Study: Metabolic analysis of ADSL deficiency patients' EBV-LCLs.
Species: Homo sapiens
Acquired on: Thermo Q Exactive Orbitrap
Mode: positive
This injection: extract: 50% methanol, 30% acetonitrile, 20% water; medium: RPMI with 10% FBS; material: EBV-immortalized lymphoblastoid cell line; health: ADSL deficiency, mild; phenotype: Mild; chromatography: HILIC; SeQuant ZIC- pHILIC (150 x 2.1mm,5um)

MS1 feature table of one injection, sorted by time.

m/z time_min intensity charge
709.792 16.66 1.7e5 -
710.364 16.66 1.4e5 -
244.079 16.66 7.5e4 -
190.050 16.74 1.1e5 -
710.078 16.76 2.3e5 -
98.984 16.78 4.2e5 -
206.140 16.78 7.2e4 -
226.069 16.80 1.5e5 -
124.041 16.80 8.5e4 -
335.158 16.80 8.4e4 -
269.111 16.83 7.9e4 -
244.079 16.85 7.4e4 -
212.085 16.87 2.0e5 -
228.084 16.87 1.2e5 -
125.038 16.87 1.1e5 -
182.081 16.87 8.9e4 -
250.988 16.87 8.4e4 -
235.169 16.87 7.6e4 -
104.082 16.87 7.4e4 -
193.095 16.89 1.3e5 -
140.070 16.89 9.6e4 -
254.139 16.89 7.5e4 -
318.264 16.97 1.2e5 -
89.060 16.97 7.6e4 -
98.984 17.04 4.0e5 -
167.013 17.06 8.6e4 -
252.159 17.10 7.5e4 -
212.063 17.12 9.3e4 -
300.202 17.14 2.0e5 -
621.444 17.17 1.1e5 -
111.044 17.19 1.4e5 -
256.166 17.25 2.5e5 -
98.984 17.27 4.3e5 -
140.021 17.27 1.5e5 -
183.102 17.29 1.2e5 -
520.333 17.33 9.2e4 -
123.040 17.35 5.8e5 -
140.071 17.40 9.4e4 -
212.085 17.42 1.9e5 -
98.984 17.44 4.6e5 -
143.040 17.48 2.2e5 -
828.423 17.48 9.1e4 -
211.133 17.48 8.2e4 -
250.051 17.50 5.6e5 -
212.085 17.50 1.7e5 -
236.113 17.50 1.5e5 -
109.101 17.53 8.3e4 -
237.196 17.59 7.4e4 -
167.082 17.61 1.0e5 -
414.850 17.63 9.5e4 -
537.166 17.63 7.2e4 -
181.122 17.65 1.1e5 -
116.002 17.67 8.5e4 -
546.794 17.76 8.2e4 -
187.097 17.80 7.2e4 -
215.089 17.93 7.8e4 -
137.984 17.95 5.3e5 -
179.010 17.95 9.9e4 -
106.972 17.99 8.8e5 -
203.956 17.99 3.9e5 -
128.947 18.01 2.8e5 -
348.990 18.01 2.5e5 -
350.987 18.01 2.1e5 -
257.136 18.01 1.1e5 -
349.183 18.01 1.0e5 -
105.954 18.01 7.6e4 -
183.975 18.01 7.5e4 -
261.131 18.03 1.4e5 -
216.129 18.03 7.7e4 -
173.078 18.05 2.8e5 -
157.084 18.05 2.5e5 -
166.975 18.05 1.6e5 -
122.006 18.05 1.1e5 -
350.230 18.05 9.6e4 -
331.209 18.05 9.5e4 -
253.059 18.05 9.4e4 -
229.105 18.05 7.3e4 -
202.922 18.07 9.1e5 -
212.033 18.07 5.3e5 -
128.948 18.07 4.5e5 -
136.950 18.07 3.6e5 -
140.972 18.07 2.7e5 -
308.886 18.07 2.6e5 -
185.115 18.07 2.2e5 -
226.905 18.07 2.1e5 -
96.957 18.07 1.9e5 -
229.141 18.07 1.7e5 -
140.068 18.07 1.5e5 -
152.948 18.07 1.5e5 -
226.937 18.07 1.5e5 -
168.954 18.07 1.1e5 -
128.943 18.07 1.1e5 -
201.110 18.07 1.0e5 -
177.976 18.07 9.4e4 -
352.984 18.07 9.1e4 -
128.969 18.09 5.7e5 -
215.125 18.09 5.5e5 -
128.939 18.09 4.1e5 -
162.929 18.09 3.5e5 -
654.829 18.09 3.2e5 -
273.167 18.09 2.8e5 -
128.937 18.09 2.6e5 -
128.993 18.09 2.4e5 -
552.811 18.09 2.2e5 -
884.795 18.09 1.7e5 -
256.059 18.09 1.7e5 -
292.908 18.09 1.5e5 -
168.938 18.09 1.4e5 -
102.974 18.09 1.2e5 -
393.209 18.09 9.9e4 -
862.810 18.09 9.7e4 -
168.968 18.09 8.9e4 -
437.236 18.09 8.0e4 -
271.152 18.09 7.4e4 -
128.949 18.11 7.3e5 -
169.980 18.11 5.0e5 -
694.848 18.11 4.5e5 -
508.847 18.11 3.2e5 -
778.830 18.11 2.6e5 -
128.912 18.11 2.4e5 -
738.812 18.11 1.9e5 -
128.945 18.11 1.8e5 -
676.811 18.11 1.7e5 -
374.857 18.11 1.5e5 -
698.793 18.11 1.3e5 -
822.793 18.11 1.2e5 -
128.962 18.11 1.2e5 -
234.908 18.11 1.0e5 -
252.025 18.11 1.0e5 -
243.120 18.11 9.7e4 -
171.099 18.11 8.8e4 -
190.954 18.11 8.5e4 -
486.865 18.14 9.2e5 -
424.864 18.14 9.2e5 -
632.848 18.14 6.6e5 1
446.846 18.14 6.2e5 -
610.865 18.14 5.6e5 1
570.847 18.14 5.2e5 -
239.089 18.14 4.6e5 -
716.830 18.14 4.2e5 1
104.008 18.14 2.8e5 -
800.812 18.14 2.8e5 -
592.829 18.14 2.8e5 -
186.912 18.14 1.8e5 -
530.829 18.14 1.7e5 -
614.811 18.14 1.4e5 -
420.867 18.14 1.4e5 -
266.897 18.14 1.2e5 -
636.792 18.14 1.2e5 -
592.803 18.14 9.5e4 -
296.052 18.14 8.4e4 -
442.901 18.16 5.0e5 -
358.893 18.16 4.6e5 -
268.893 18.16 4.5e5 -
314.903 18.16 4.0e5 -
486.839 18.16 3.1e5 -
209.973 18.16 3.0e5 -
186.957 18.16 1.8e5 -
354.895 18.16 1.4e5 -
167.079 18.16 1.1e5 -
398.885 18.16 1.1e5 -
732.802 18.16 9.4e4 -
243.948 18.16 7.8e4 -
186.944 18.18 2.1e5 -
242.914 18.18 1.6e5 -
228.007 18.18 1.3e5 -
204.923 18.18 1.2e5 -
403.886 18.18 1.1e5 -
648.822 18.18 1.1e5 -
484.896 18.18 1.0e5 -
206.943 18.18 8.4e4 -
127.075 18.18 8.0e4 -
147.998 18.20 3.9e5 -
180.964 18.20 1.5e5 -
84.911 18.20 1.0e5 -
227.125 18.20 9.5e4 -
199.094 18.20 8.1e4 -
105.954 18.20 7.2e4 -
334.874 18.22 7.5e5 -
356.856 18.22 3.8e5 -
542.857 18.22 2.8e5 -
564.840 18.22 1.6e5 -
305.157 18.22 1.4e5 -
290.910 18.22 1.3e5 -
120.972 18.22 1.1e5 -
626.839 18.22 1.1e5 -
462.820 18.22 9.7e4 -
213.109 18.22 9.5e4 -
150.128 18.22 7.4e4 -
217.118 18.22 7.3e4 -
610.183 18.22 7.2e4 -
312.892 18.24 6.5e5 -
268.902 18.24 4.4e5 -
396.875 18.24 3.7e5 -
224.912 18.24 3.1e5 -
480.857 18.24 2.3e5 -
418.857 18.24 2.1e5 -
396.848 18.24 2.1e5 -
252.890 18.24 1.7e5 -
502.839 18.24 1.3e5 -
374.893 18.24 1.1e5 -
440.839 18.24 1.0e5 -
586.820 18.24 9.8e4 -
144.921 18.24 9.0e4 -
228.910 18.26 3.5e5 -
458.875 18.26 1.1e5 -
98.984 18.28 3.3e5 -
186.918 18.28 2.2e5 -
218.896 18.31 2.6e5 -
350.848 18.31 2.4e5 -
284.867 18.31 1.4e5 -
372.830 18.31 1.2e5 -
434.830 18.31 8.8e4 -
306.858 18.33 3.4e5 -
328.866 18.33 3.0e5 -
558.831 18.33 1.2e5 -
284.876 18.33 1.1e5 -
144.932 18.33 7.2e4 -
122.946 18.35 2.4e5 -
412.848 18.35 1.5e5 -
268.864 18.35 1.3e5 -
180.904 18.35 9.8e4 -
202.892 18.37 2.1e5 -
80.954 18.37 2.0e5 -
178.903 18.37 2.0e5 -
366.822 18.37 1.4e5 -
219.930 18.37 1.4e5 -
428.822 18.37 1.1e5 -
300.841 18.37 7.8e4 -
574.805 18.37 7.6e4 -
156.945 18.37 7.5e4 -
244.884 18.39 1.8e5 -
322.832 18.39 1.7e5 -
284.837 18.39 1.3e5 -
282.840 18.41 6.9e5 -
255.063 18.41 2.2e5 -
344.840 18.41 2.0e5 -
79.990 18.41 1.8e5 -
360.814 18.41 1.3e5 -
382.796 18.41 1.1e5 -
178.873 18.43 7.9e5 -
216.868 18.43 7.6e5 -
96.928 18.43 5.5e5 -
298.813 18.43 3.3e5 -
260.858 18.43 2.9e5 -
243.981 18.43 2.4e5 -
138.920 18.43 2.1e5 -
153.958 18.43 1.9e5 -
156.042 18.43 1.8e5 -
234.870 18.43 1.8e5 -
218.866 18.43 1.6e5 -
232.842 18.43 1.3e5 -
421.174 18.43 1.3e5 -
242.042 18.43 1.1e5 -
300.812 18.43 9.4e4 -
828.423 18.43 9.0e4 -
444.796 18.43 8.7e4 -
276.831 18.46 1.3e5 -
368.958 18.46 1.3e5 -
231.099 18.46 1.0e5 -
338.806 18.46 9.9e4 -
117.139 18.46 9.1e4 -
322.858 18.46 8.6e4 -
250.843 18.46 7.9e4 -
174.896 18.46 7.2e4 -
232.040 18.48 3.3e5 -
317.115 18.48 8.1e4 -
325.178 18.50 7.3e5 1
277.095 18.50 4.8e5 -
366.961 18.50 4.0e5 -
364.964 18.50 3.3e5 -
194.877 18.50 1.7e5 -
198.923 18.50 1.1e5 -
112.931 18.52 8.0e4 -
98.984 18.58 4.2e5 -
184.073 18.58 1.0e5 -
167.082 18.58 8.4e4 -
209.069 18.60 8.6e4 -
290.884 18.69 1.6e5 -
709.791 18.71 9.1e4 -
139.050 18.77 1.0e5 -
526.883 18.77 7.9e4 -
296.918 18.79 1.8e5 -
340.882 18.79 1.2e5 -
380.900 18.81 1.1e5 -
173.078 18.81 8.7e4 -
208.939 18.84 1.0e5 -
709.934 18.86 1.1e5 -
181.048 18.86 7.3e4 -
98.984 18.88 4.3e5 -
310.207 18.88 7.6e4 -
402.882 18.90 1.0e5 -
146.092 18.90 7.2e4 -
318.900 18.92 1.9e5 -
828.423 18.92 7.9e4 -
274.910 18.94 3.7e5 -
139.050 18.94 1.1e5 -
464.883 18.94 7.4e4 -
828.087 19.07 9.9e4 -
167.082 19.11 8.7e4 -
292.908 19.13 8.6e4 -
98.984 19.15 3.9e5 -
710.220 19.18 1.1e5 -
414.850 19.18 8.3e4 -
146.165 19.24 3.6e5 -
142.948 19.24 1.6e5 -
186.912 19.24 1.1e5 -
220.182 19.24 1.0e5 -
157.029 19.26 2.5e5 -
164.930 19.26 1.9e5 -
215.164 19.28 1.0e5 -
710.077 19.35 9.4e4 -
212.085 19.37 1.9e5 -
139.050 19.37 1.2e5 -
709.791 19.39 1.0e5 -
221.138 19.41 7.5e4 -
186.944 19.43 1.2e5 -
139.050 19.43 9.8e4 -
167.082 19.43 9.8e4 -
212.081 19.43 8.6e4 -
124.041 19.43 8.2e4 -
203.956 19.45 2.3e5 -
166.065 19.45 1.1e5 -
143.011 19.45 8.7e4 -
137.079 19.52 7.9e4 -
140.021 19.54 1.3e5 -
182.081 19.54 7.2e4 -
828.256 19.60 7.7e4 -
98.984 19.62 4.0e5 -
162.076 19.62 8.9e4 -
348.029 19.64 1.6e5 -
139.050 19.64 1.0e5 -
212.109 19.64 7.7e4 -
139.050 19.73 1.0e5 -
828.423 19.77 8.2e4 -
235.137 19.77 7.8e4 -
280.163 19.79 8.8e4 -
212.077 19.94 7.4e4 -
139.050 19.96 9.5e4 -
98.984 19.98 4.2e5 -
162.929 19.98 2.2e5 -
162.984 19.98 1.4e5 -
167.013 20.00 7.4e4 -
372.186 20.02 7.3e4 -
202.922 20.05 5.6e5 -
191.164 20.07 8.5e4 -
260.880 20.07 8.1e4 -
140.972 20.09 1.3e5 -
237.170 20.09 9.0e4 -
165.068 20.11 8.2e4 -
141.051 20.13 1.9e5 -
270.148 20.13 7.5e4 -
123.040 20.15 6.8e5 -
143.040 20.15 4.2e5 -
136.950 20.15 2.0e5 -
164.981 20.17 9.3e4 -
98.984 20.24 4.0e5 -
372.066 20.26 9.3e4 -
180.964 20.26 8.1e4 -
212.128 20.28 1.2e5 -
116.002 20.30 1.0e5 -
98.984 20.32 3.7e5 -
212.065 20.32 1.2e5 -
139.050 20.32 1.0e5 -
300.194 20.34 8.7e4 -
236.113 20.36 1.9e5 -
171.138 20.36 7.9e4 -
118.090 20.39 1.1e5 -
445.165 20.45 2.1e5 -
271.143 20.45 1.4e5 -
125.038 20.45 1.0e5 -
124.041 20.45 8.8e4 -
709.934 20.47 8.4e4 -
241.144 20.47 7.2e4 -
164.067 20.49 6.9e5 1
275.104 20.49 1.5e5 -
180.044 20.51 8.8e5 -
89.107 20.53 9.2e5 -
315.158 20.56 1.1e5 -
216.066 20.58 5.1e5 -
288.225 20.58 3.4e5 -
212.065 20.58 1.0e5 -
119.040 20.64 1.4e5 -
236.073 20.66 2.8e5 -
193.095 20.68 4.1e5 -
152.128 20.70 9.9e4 -
182.024 20.81 1.3e5 -
212.087 20.85 2.1e5 -
168.069 20.85 8.9e4 -
196.080 20.90 1.4e5 -
98.984 20.94 4.2e5 -
212.106 20.94 2.3e5 -
212.081 20.94 9.2e4 -
160.181 20.96 1.2e5 -
118.090 20.98 1.1e5 -
214.099 21.00 2.4e5 -
214.144 21.00 8.5e4 -
171.102 21.00 8.2e4 -
89.107 21.02 9.2e5 -
212.085 21.02 2.4e5 -
